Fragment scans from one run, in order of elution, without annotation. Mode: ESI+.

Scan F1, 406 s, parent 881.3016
	471.1061	1.00
	473.1056	0.73
	472.1057	0.32
	172.1152	0.30
	217.1063	0.13
	116.0535	0.13
	474.1017	0.12
	286.0400	0.07
	475.0975	0.05
	476.1061	0.04
	173.1187	0.04
	128.1422	0.03
	491.2588	0.03
	653.0715	0.03
	216.1047	0.02
	285.2276	0.02
	134.0121	0.02
	471.5674	0.02

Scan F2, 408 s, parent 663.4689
	551.3309	1.00
	495.2690	0.96
	439.2046	0.79
	383.1431	0.53
	496.2677	0.43
	607.3943	0.40
	552.3295	0.37
	440.2115	0.19
	327.0779	0.18
	384.1399	0.12
	608.4089	0.10
	251.0447	0.08
	497.2823	0.07
	328.0884	0.05
	553.3379	0.05
	307.1128	0.04
	441.2175	0.04
	548.3682	0.03

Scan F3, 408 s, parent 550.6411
	298.3458	1.00
	548.5899	0.80
	299.3515	0.56
	275.2728	0.54
	377.1522	0.54
	163.0778	0.52
	484.7823	0.50
	130.1591	0.48
	495.4358	0.40
	508.3009	0.40
	509.3855	0.34

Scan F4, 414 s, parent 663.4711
	495.2659	1.00
	551.3275	0.69
	439.2014	0.58
	383.1402	0.40
	496.2643	0.27
	607.3877	0.26
	552.3307	0.20
	440.2039	0.17
	327.0785	0.13
	608.3929	0.10
	384.1436	0.08
	328.0844	0.05
	497.2710	0.05
	553.3284	0.05
	251.0456	0.03
	307.1095	0.02
	363.1765	0.02
	609.3984	0.02

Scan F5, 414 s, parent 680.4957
	495.2650	1.00
	607.3914	0.82
	439.2039	0.68
	551.3248	0.67
	552.3304	0.40
	608.3898	0.32
	383.1384	0.30
	496.2650	0.24
	440.1995	0.21
	663.4471	0.19
	664.4565	0.16
	327.0753	0.11
	609.3974	0.07
	497.2690	0.07
	379.3443	0.05
	553.3269	0.05
	363.1638	0.04
	251.0514	0.04

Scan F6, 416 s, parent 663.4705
	495.2663	1.00
	551.3281	0.59
	439.2035	0.48
	496.2674	0.27
	383.1404	0.26
	607.3888	0.24
	552.3319	0.23
	327.0771	0.12
	440.2065	0.11
	608.3946	0.08
	384.1416	0.06
	553.3328	0.05
	497.2750	0.04
	307.1118	0.04
	441.2065	0.03
	609.4094	0.02
	328.0881	0.02
	385.1390	0.02

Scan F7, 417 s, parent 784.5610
	122.0983	1.00
	123.0947	0.18
	551.3090	0.14
	607.3906	0.13
	495.2658	0.08
	124.0820	0.07
	329.2389	0.07
	608.3674	0.07
	685.4445	0.05
	400.3723	0.05
	284.1940	0.04
	664.4496	0.04
	383.1402	0.04

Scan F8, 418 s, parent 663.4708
	495.2646	1.00
	551.3262	0.70
	439.2014	0.47
	383.1388	0.35
	607.3876	0.29
	496.2682	0.26
	552.3301	0.23
	440.2025	0.20
	608.3903	0.15
	327.0822	0.09
	497.2675	0.05
	384.1415	0.05
	251.0426	0.05
	363.1709	0.03
	307.1086	0.03
	147.1173	0.03
	553.3352	0.02
	441.2190	0.02

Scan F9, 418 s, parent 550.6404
	298.3444	1.00
	525.9520	0.28
	299.3394	0.21
	171.0096	0.17

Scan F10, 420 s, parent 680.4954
	607.3969	1.00
	551.3324	0.86
	495.2614	0.86
	439.2062	0.65
	552.3329	0.27
	663.4581	0.27
	383.1478	0.21
	307.0992	0.17
	496.2639	0.14
	608.3922	0.13
	553.3278	0.13
	664.4479	0.13
	440.2039	0.13
	384.1407	0.10
	293.1401	0.08
	363.1688	0.08
	609.3997	0.07
	643.3018	0.07

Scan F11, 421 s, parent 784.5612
	122.0965	1.00
	123.0981	0.20
	495.2648	0.10
	610.9196	0.10
	551.3325	0.09
	552.3256	0.06
	607.3958	0.05
	663.4452	0.05
	383.1420	0.05
	124.0969	0.04

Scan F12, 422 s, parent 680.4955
	495.2647	1.00
	551.3337	0.95
	607.3917	0.79
	383.1389	0.51
	439.2017	0.41
	663.4573	0.40
	608.3866	0.36
	552.3302	0.35
	496.2662	0.31
	440.2018	0.11
	665.4623	0.10
	643.2077	0.09
	609.3955	0.09
	327.0912	0.08
	664.4661	0.08
	553.3335	0.07
	329.0910	0.06
	339.3449	0.06

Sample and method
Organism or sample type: Pseudomonas aeruginosa
MS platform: microTOF LC
Study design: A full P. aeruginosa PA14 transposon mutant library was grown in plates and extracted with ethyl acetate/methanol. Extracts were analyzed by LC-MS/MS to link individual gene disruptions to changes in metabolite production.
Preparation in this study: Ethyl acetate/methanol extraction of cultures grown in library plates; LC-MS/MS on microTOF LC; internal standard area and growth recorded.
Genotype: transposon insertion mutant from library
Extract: ethyl acetate/methanol
Strain: PA14
Study: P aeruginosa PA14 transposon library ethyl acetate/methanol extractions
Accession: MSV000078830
